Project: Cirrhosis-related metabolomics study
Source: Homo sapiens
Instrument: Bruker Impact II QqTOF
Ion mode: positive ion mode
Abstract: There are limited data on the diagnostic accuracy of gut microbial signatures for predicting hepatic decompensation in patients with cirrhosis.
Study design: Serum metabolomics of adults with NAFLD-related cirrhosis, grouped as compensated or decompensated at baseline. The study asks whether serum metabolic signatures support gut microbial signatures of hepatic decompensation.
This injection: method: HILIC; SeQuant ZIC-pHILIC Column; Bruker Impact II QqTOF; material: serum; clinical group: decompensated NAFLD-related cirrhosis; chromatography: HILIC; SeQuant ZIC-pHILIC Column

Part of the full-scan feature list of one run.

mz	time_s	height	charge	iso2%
766.063	622	1.2e3	-	-
90.055	622	1.0e3	-	-
606.562	622	9.9e2	-	-
315.232	622	8.7e2	-	-
210.098	622	8.4e2	-	-
795.070	622	8.2e2	-	-
151.072	622	7.6e2	-	-
607.556	622	6.6e2	-	-
128.071	622	5.9e2	-	-
619.755	622	4.3e2	-	-
360.150	625	1.6e3	-	-
503.051	625	1.5e3	-	-
128.019	625	1.3e3	-	-
106.086	628	1.2e3	-	-
164.091	628	1.1e3	-	-
158.092	631	1.9e3	-	-
74.024	631	1.2e3	-	-
786.604	635	1.1e3	-	-
295.114	635	1.0e3	-	-
214.092	635	7.9e2	-	-
282.100	635	6.5e2	-	-
113.000	635	5.7e2	-	-
170.042	637	2.4e3	-	-
162.076	637	2.1e3	-	-
199.069	637	1.7e3	-	-
268.103	637	1.3e3	-	-
175.118	637	6.9e2	-	-
489.560	640	1.4e3	-	-
733.328	640	1.3e3	1	-
278.124	640	1.1e3	-	-
179.056	640	1.1e3	-	-
332.139	640	6.8e2	-	-
328.139	643	1.7e3	-	-
367.151	643	7.3e2	-	-
344.134	643	7.0e2	-	-
574.295	646	2.4e3	1	-
263.085	646	2.3e3	-	-
291.119	646	1.9e3	-	-
275.136	646	8.5e2	-	-
156.027	649	1.2e3	-	-
